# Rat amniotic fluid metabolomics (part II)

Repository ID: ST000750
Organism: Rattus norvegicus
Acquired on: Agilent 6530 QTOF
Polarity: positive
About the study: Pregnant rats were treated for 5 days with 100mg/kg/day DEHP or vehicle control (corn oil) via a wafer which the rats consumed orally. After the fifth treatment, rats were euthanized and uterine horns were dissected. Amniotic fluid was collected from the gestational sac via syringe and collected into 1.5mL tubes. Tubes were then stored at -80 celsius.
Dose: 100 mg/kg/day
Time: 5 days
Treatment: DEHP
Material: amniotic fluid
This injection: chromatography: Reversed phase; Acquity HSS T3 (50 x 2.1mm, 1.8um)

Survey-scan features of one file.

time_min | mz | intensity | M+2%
0.20 | 126.087 | 2.5e3 | -
0.23 | 130.003 | 2.2e3 | -
0.24 | 143.998 | 2.1e3 | -
0.36 | 130.006 | 2.4e3 | -
0.39 | 130.001 | 2.4e3 | -
0.44 | 184.988 | 1.9e3 | -
0.45 | 126.088 | 2.4e3 | -
0.45 | 143.996 | 2.3e3 | -
0.48 | 141.006 | 6.3e3 | -
0.49 | 128.019 | 1.0e4 | -
0.49 | 99.980 | 3.0e3 | -
0.49 | 255.940 | 2.2e3 | -
0.49 | 251.161 | 8.6e3 | -
0.49 | 66.020 | 8.1e3 | -
0.49 | 114.988 | 7.6e3 | -
0.49 | 68.983 | 6.7e3 | -
0.49 | 142.034 | 6.4e3 | -
0.49 | 89.108 | 4.7e3 | -
0.49 | 149.954 | 4.1e3 | -
0.49 | 160.993 | 2.6e3 | -
0.49 | 197.990 | 2.6e3 | -
0.49 | 169.045 | 2.6e3 | -
0.49 | 156.015 | 2.5e3 | -
0.49 | 129.020 | 2.4e3 | -
0.49 | 151.950 | 2.2e3 | -
0.49 | 153.948 | 2.1e3 | -
0.50 | 265.016 | 9.4e3 | -
0.50 | 266.017 | 3.3e3 | -
0.50 | 270.946 | 3.0e3 | -
0.50 | 183.968 | 2.7e3 | -
0.51 | 115.087 | 1.1e4 | -
0.51 | 129.138 | 1.1e4 | -
0.51 | 129.102 | 8.6e3 | -
0.51 | 72.081 | 4.2e3 | -
0.51 | 70.066 | 3.0e3 | -
0.52 | 237.070 | 1.0e4 | -
0.52 | 64.016 | 8.8e3 | -
0.52 | 250.951 | 3.9e3 | -
0.52 | 217.088 | 2.6e3 | -
0.53 | 373.045 | 1.1e4 | -
0.53 | 204.957 | 1.0e4 | -
0.53 | 441.032 | 9.6e3 | -
0.53 | 305.057 | 8.4e3 | -
0.53 | 577.005 | 7.9e3 | -
0.53 | 473.145 | 7.4e3 | -
0.53 | 541.132 | 6.6e3 | -
0.53 | 677.104 | 4.3e3 | -
0.54 | 408.920 | 1.2e4 | -
0.54 | 155.079 | 1.2e4 | -
0.54 | 313.036 | 1.0e4 | -
0.54 | 631.113 | 1.0e4 | -
0.54 | 563.127 | 9.0e3 | -
0.54 | 343.026 | 9.0e3 | -
0.54 | 476.907 | 6.7e3 | -
0.54 | 544.897 | 6.5e3 | -
0.54 | 516.997 | 5.4e3 | -
0.54 | 479.000 | 2.9e3 | -
0.54 | 617.095 | 2.8e3 | -
0.54 | 275.038 | 2.1e3 | -
0.54 | 446.888 | 8.6e3 | -
0.54 | 378.900 | 7.9e3 | -
0.54 | 174.937 | 6.8e3 | -
0.54 | 106.950 | 4.2e3 | -
0.54 | 310.913 | 3.8e3 | -
0.56 | 400.827 | 9.6e3 | -
0.56 | 413.135 | 8.7e3 | -
0.56 | 342.869 | 8.6e3 | -
0.56 | 402.825 | 8.2e3 | -
0.56 | 274.882 | 7.5e3 | -
0.56 | 663.226 | 7.3e3 | -
0.56 | 641.229 | 6.9e3 | -
0.56 | 148.935 | 6.0e3 | -
0.56 | 344.866 | 5.6e3 | -
0.56 | 709.218 | 4.7e3 | -
0.56 | 731.213 | 4.5e3 | -
0.56 | 664.748 | 4.3e3 | -
0.56 | 276.879 | 4.2e3 | -
0.56 | 306.993 | 3.9e3 | -
0.56 | 345.148 | 3.8e3 | -
0.56 | 405.156 | 3.4e3 | -
0.57 | 207.050 | 1.2e4 | -
0.57 | 264.852 | 7.6e3 | -
0.57 | 576.701 | 3.2e3 | -
0.57 | 452.752 | 2.9e3 | -
0.57 | 510.710 | 2.9e3 | -
0.57 | 578.700 | 2.5e3 | -
0.57 | 634.661 | 2.4e3 | -
0.58 | 152.068 | 9.2e3 | -
0.58 | 198.862 | 8.0e3 | -
0.58 | 256.821 | 7.5e3 | -
0.58 | 196.865 | 7.2e3 | -
0.58 | 138.906 | 6.7e3 | -
0.58 | 254.824 | 5.4e3 | -
0.58 | 324.808 | 5.1e3 | -
0.58 | 382.767 | 5.0e3 | -
0.58 | 440.727 | 4.1e3 | -
0.58 | 450.755 | 4.0e3 | -
0.58 | 384.764 | 3.4e3 | -
0.58 | 442.723 | 3.3e3 | -
0.58 | 380.770 | 3.2e3 | -
0.58 | 508.715 | 3.1e3 | -
0.58 | 568.670 | 2.8e3 | -
0.58 | 448.759 | 2.8e3 | -
0.58 | 200.859 | 2.4e3 | -
0.58 | 268.848 | 2.2e3 | -
0.59 | 266.850 | 7.2e3 | -
0.59 | 235.057 | 2.4e3 | -
0.59 | 326.805 | 2.0e3 | -
0.62 | 498.814 | 2.6e3 | -
0.63 | 279.170 | 1.1e4 | -
0.63 | 293.178 | 9.7e3 | -
0.63 | 223.070 | 6.4e3 | -
0.63 | 114.046 | 5.9e3 | -
0.63 | 496.822 | 5.8e3 | -
0.63 | 241.008 | 2.5e3 | -
0.63 | 98.900 | 2.2e3 | -
0.64 | 180.994 | 9.5e3 | -
0.64 | 145.028 | 2.5e3 | -
0.64 | 176.019 | 1.2e4 | -
0.64 | 155.034 | 6.7e3 | -
0.64 | 211.996 | 3.7e3 | -
0.64 | 129.044 | 2.3e3 | -
0.64 | 172.011 | 2.1e3 | -
0.65 | 360.241 | 9.2e3 | -
0.65 | 275.932 | 8.2e3 | -
0.65 | 269.101 | 5.0e3 | -
0.65 | 318.090 | 3.0e3 | -
0.65 | 195.052 | 3.0e3 | -
0.65 | 354.061 | 2.4e3 | -
0.66 | 303.207 | 9.1e3 | -
0.66 | 351.049 | 4.6e3 | -
0.66 | 317.223 | 4.0e3 | -
0.66 | 381.124 | 3.4e3 | -
0.66 | 336.077 | 3.2e3 | -
0.66 | 221.014 | 2.6e3 | -
0.66 | 449.065 | 2.4e3 | -
0.66 | 656.188 | 2.1e3 | -
0.67 | 373.030 | 4.6e3 | -
0.67 | 226.071 | 2.7e3 | -
0.67 | 348.056 | 2.2e3 | -
0.67 | 370.049 | 1.9e3 | -
0.68 | 400.064 | 3.3e3 | -
0.69 | 280.129 | 3.8e3 | -
0.69 | 279.958 | 2.8e3 | -
0.69 | 114.061 | 2.2e3 | -
0.70 | 82.941 | 3.1e3 | -
0.70 | 450.002 | 2.1e3 | -
0.71 | 376.055 | 7.3e3 | -
0.71 | 198.032 | 6.0e3 | -
0.71 | 310.108 | 5.9e3 | -
0.71 | 318.942 | 2.5e3 | -
0.71 | 455.995 | 2.2e3 | -
0.71 | 471.985 | 1.9e3 | -
0.72 | 258.976 | 1.2e4 | -
0.72 | 429.022 | 1.2e4 | -
0.72 | 169.088 | 6.9e3 | -
0.72 | 316.935 | 6.2e3 | -
0.72 | 686.996 | 4.6e3 | -
0.72 | 665.013 | 4.3e3 | -
0.72 | 439.038 | 3.3e3 | -
0.72 | 494.968 | 3.3e3 | -
0.72 | 923.009 | 2.9e3 | -
0.72 | 417.053 | 2.2e3 | -
0.72 | 405.044 | 2.2e3 | -
0.72 | 250.034 | 2.1e3 | -
0.72 | 119.012 | 2.1e3 | -
0.72 | 190.065 | 2.0e3 | -
0.73 | 173.036 | 1.0e4 | -
0.73 | 156.074 | 9.6e3 | -
0.73 | 230.985 | 6.1e3 | -
0.73 | 252.969 | 4.7e3 | -
0.73 | 74.058 | 4.6e3 | -
0.74 | 142.045 | 2.0e3 | -
0.74 | 306.000 | 2.5e3 | -
0.75 | 191.037 | 3.4e3 | -
0.75 | 284.020 | 3.2e3 | -
0.75 | 408.031 | 2.2e3 | -
0.76 | 148.980 | 4.1e3 | -
0.76 | 262.038 | 2.7e3 | -
0.76 | 164.028 | 2.0e3 | -
0.78 | 76.996 | 3.3e3 | -
0.78 | 178.992 | 2.7e3 | -
0.79 | 187.056 | 9.3e3 | -
0.79 | 229.119 | 4.5e3 | -
0.79 | 247.035 | 4.3e3 | -
0.79 | 170.018 | 5.4e3 | -
0.79 | 168.030 | 5.3e3 | -
0.79 | 249.109 | 5.1e3 | -
0.79 | 190.012 | 1.9e3 | -
0.80 | 174.995 | 7.9e3 | -
0.80 | 146.030 | 5.5e3 | -
0.80 | 205.034 | 5.2e3 | -
0.80 | 374.103 | 2.4e3 | -
0.80 | 251.979 | 2.3e3 | -
0.80 | 333.084 | 2.0e3 | -
0.81 | 233.983 | 5.3e3 | -
0.81 | 352.119 | 2.0e3 | -
0.82 | 113.032 | 3.4e3 | -
0.82 | 245.088 | 3.2e3 | -
0.82 | 176.031 | 2.7e3 | -
0.82 | 164.920 | 2.5e3 | -
0.82 | 128.032 | 2.1e3 | -
0.82 | 157.022 | 1.9e3 | -
0.83 | 266.073 | 1.2e4 | -
0.83 | 282.050 | 2.5e3 | -
0.83 | 63.044 | 2.4e3 | -
0.83 | 176.035 | 2.3e3 | -
0.83 | 471.180 | 2.1e3 | -
0.84 | 259.092 | 1.1e4 | -
0.84 | 245.185 | 8.9e3 | -
0.84 | 493.163 | 3.9e3 | -
0.84 | 142.939 | 3.9e3 | -
0.84 | 345.050 | 2.9e3 | -
0.84 | 190.080 | 2.5e3 | -
0.84 | 303.056 | 5.2e3 | -
0.84 | 325.040 | 4.5e3 | -
0.84 | 115.049 | 3.5e3 | -
0.84 | 264.043 | 2.8e3 | -
0.84 | 313.071 | 2.4e3 | -
0.84 | 258.027 | 1.9e3 | -
0.85 | 247.128 | 5.4e3 | -
0.85 | 173.087 | 4.6e3 | -
0.85 | 281.075 | 3.4e3 | -
0.85 | 246.068 | 3.1e3 | -
0.85 | 170.077 | 2.9e3 | -
0.85 | 129.519 | 2.8e3 | -
0.86 | 155.041 | 1.1e4 | -
0.86 | 162.051 | 9.1e3 | -
0.86 | 235.997 | 4.0e3 | -
0.86 | 57.057 | 3.0e3 | -
0.88 | 217.066 | 7.8e3 | -
0.88 | 217.124 | 4.7e3 | -
0.88 | 287.205 | 1.9e3 | -
0.89 | 146.026 | 7.9e3 | -
0.89 | 344.060 | 3.4e3 | -
0.89 | 193.034 | 3.0e3 | -
0.89 | 211.102 | 4.8e3 | -
0.89 | 322.078 | 2.8e3 | -
0.90 | 248.063 | 9.0e3 | -
0.90 | 267.059 | 7.8e3 | -
0.90 | 74.023 | 4.9e3 | -
0.90 | 186.107 | 3.4e3 | -
0.90 | 245.077 | 2.7e3 | -
0.90 | 264.040 | 2.6e3 | -
0.90 | 473.138 | 2.3e3 | -
0.90 | 268.056 | 2.0e3 | -
0.91 | 139.049 | 3.2e3 | -
0.91 | 251.079 | 2.9e3 | -
0.91 | 367.157 | 2.3e3 | -
0.92 | 475.154 | 1.2e4 | -
0.92 | 348.069 | 6.2e3 | -
0.92 | 193.158 | 2.4e3 | -
0.92 | 503.147 | 2.0e3 | -
0.93 | 168.064 | 1.0e4 | -
0.93 | 386.117 | 3.9e3 | -
0.93 | 216.205 | 3.3e3 | -
0.93 | 143.117 | 2.5e3 | -
0.94 | 196.071 | 2.2e3 | -
0.95 | 288.118 | 4.6e3 | -
0.95 | 61.010 | 2.9e3 | -
0.95 | 278.035 | 2.8e3 | -
0.95 | 188.100 | 2.7e3 | -
0.95 | 87.025 | 2.6e3 | -
0.95 | 518.126 | 2.4e3 | -
0.95 | 550.152 | 2.2e3 | -
0.96 | 153.053 | 9.9e3 | -
0.96 | 305.096 | 7.5e3 | -
0.96 | 189.130 | 6.7e3 | -
0.96 | 220.033 | 5.1e3 | -
0.96 | 247.137 | 4.3e3 | -
0.96 | 327.077 | 4.2e3 | -
0.96 | 369.077 | 2.7e3 | -
0.96 | 241.149 | 1.9e3 | -
0.97 | 220.035 | 5.3e3 | -
0.97 | 486.169 | 4.0e3 | -
0.97 | 302.119 | 3.1e3 | -
0.97 | 195.064 | 1.9e3 | -
0.98 | 219.017 | 7.7e3 | -
0.98 | 110.011 | 6.9e3 | -
0.98 | 162.107 | 6.2e3 | -
0.98 | 343.159 | 6.2e3 | -
0.98 | 299.106 | 4.6e3 | -
0.99 | 169.036 | 1.1e4 | -
0.99 | 282.117 | 6.9e3 | -
0.99 | 310.064 | 3.0e3 | -
0.99 | 206.047 | 2.8e3 | -
0.99 | 263.125 | 2.0e3 | -
0.99 | 170.013 | 9.6e3 | -
0.99 | 282.120 | 7.5e3 | -
0.99 | 262.126 | 5.7e3 | -
0.99 | 120.064 | 5.0e3 | -
0.99 | 128.984 | 4.3e3 | -
0.99 | 229.152 | 4.0e3 | -
0.99 | 363.152 | 3.2e3 | -
0.99 | 185.984 | 2.6e3 | -
0.99 | 281.134 | 2.5e3 | -
0.99 | 265.024 | 2.2e3 | -
0.99 | 309.047 | 2.0e3 | -
1.00 | 114.054 | 9.1e3 | -
1.00 | 144.098 | 2.6e3 | -
1.01 | 116.103 | 9.7e3 | -
1.01 | 236.996 | 7.5e3 | -
1.01 | 58.064 | 4.3e3 | -
1.01 | 230.986 | 3.5e3 | -
1.01 | 167.058 | 3.1e3 | -
1.01 | 321.011 | 2.9e3 | -
1.01 | 412.054 | 2.6e3 | -
1.01 | 272.008 | 2.5e3 | -
1.01 | 161.009 | 2.3e3 | -
1.01 | 604.082 | 2.0e3 | -
1.01 | 593.129 | 1.9e3 | -
1.02 | 136.506 | 4.2e3 | -
1.02 | 370.151 | 2.2e3 | -
1.02 | 219.091 | 2.2e3 | -
1.02 | 113.504 | 2.1e3 | -
1.03 | 258.109 | 5.2e3 | -
1.03 | 139.002 | 2.2e3 | -
1.04 | 249.054 | 7.0e3 | -
1.04 | 256.139 | 2.1e3 | -
1.04 | 162.111 | 5.3e3 | -
1.04 | 226.057 | 3.4e3 | -
1.04 | 319.121 | 3.1e3 | -
1.05 | 167.063 | 2.6e3 | -
1.05 | 145.037 | 2.4e3 | -
1.07 | 295.065 | 4.1e3 | -
1.07 | 90.501 | 2.8e3 | -
1.07 | 101.021 | 2.6e3 | -
1.07 | 190.140 | 2.6e3 | -
1.07 | 162.999 | 2.5e3 | -
1.07 | 143.030 | 2.4e3 | -
1.07 | 198.077 | 2.3e3 | -
1.07 | 80.048 | 1.9e3 | -
1.08 | 198.007 | 3.3e3 | -
1.08 | 338.053 | 3.1e3 | -
1.08 | 280.088 | 2.2e3 | -
1.09 | 86.059 | 4.1e3 | -
1.09 | 168.061 | 2.8e3 | -
1.10 | 346.124 | 2.0e3 | -
1.10 | 133.093 | 1.9e3 | -
1.11 | 173.041 | 3.0e3 | -
1.12 | 331.132 | 6.3e3 | -
1.12 | 168.017 | 3.4e3 | -
1.12 | 167.067 | 2.7e3 | -
1.13 | 158.003 | 1.9e3 | -
1.14 | 182.984 | 2.7e3 | -
1.14 | 188.052 | 3.2e3 | -
1.14 | 145.039 | 2.1e3 | -
1.17 | 158.109 | 2.0e3 | -
1.18 | 84.044 | 1.1e4 | -
1.18 | 91.018 | 7.9e3 | -
1.18 | 214.003 | 4.5e3 | -
1.18 | 259.094 | 3.2e3 | -
1.18 | 111.530 | 2.5e3 | -
1.19 | 530.143 | 2.0e3 | -
1.20 | 191.022 | 5.3e3 | -
1.21 | 122.029 | 2.5e3 | -
1.21 | 150.987 | 2.0e3 | -
1.22 | 192.029 | 4.3e3 | -
1.22 | 192.062 | 3.7e3 | -
1.22 | 168.013 | 3.6e3 | -
1.22 | 148.093 | 3.4e3 | -
1.22 | 97.969 | 2.1e3 | -
1.23 | 141.957 | 9.4e3 | -
1.23 | 153.038 | 8.1e3 | -
1.23 | 90.054 | 4.9e3 | -
1.24 | 114.054 | 5.8e3 | -
1.24 | 174.991 | 4.6e3 | -
1.24 | 172.975 | 4.0e3 | -
1.24 | 202.116 | 3.4e3 | -
1.24 | 158.001 | 2.5e3 | -
1.24 | 313.138 | 2.2e3 | -
1.24 | 533.197 | 2.1e3 | -
1.24 | 313.134 | 2.0e3 | -
1.25 | 160.104 | 5.9e3 | -
1.25 | 317.994 | 2.7e3 | -
1.26 | 84.959 | 1.0e4 | -
1.26 | 229.152 | 4.8e3 | -
1.26 | 138.059 | 2.4e3 | -
1.27 | 266.032 | 6.5e3 | -
1.27 | 169.056 | 3.5e3 | -
1.28 | 166.169 | 2.2e3 | -
1.29 | 363.152 | 1.1e4 | -
1.29 | 582.174 | 1.0e4 | 9
1.29 | 499.068 | 6.8e3 | 10
1.29 | 401.099 | 3.6e3 | -
1.29 | 120.060 | 3.2e3 | -
1.29 | 338.052 | 2.8e3 | -
1.29 | 95.047 | 2.0e3 | -
1.29 | 598.145 | 1.9e3 | -
1.29 | 184.205 | 1.9e3 | -
1.29 | 206.098 | 1.1e4 | -
1.29 | 228.082 | 1.0e4 | -
1.29 | 220.035 | 8.3e3 | -
1.29 | 385.135 | 3.6e3 | -
1.30 | 267.056 | 8.4e3 | -
1.30 | 189.004 | 3.3e3 | -
1.30 | 156.979 | 2.1e3 | -
1.31 | 221.089 | 2.1e3 | -
1.32 | 226.054 | 2.3e3 | -
1.33 | 113.034 | 6.7e3 | -
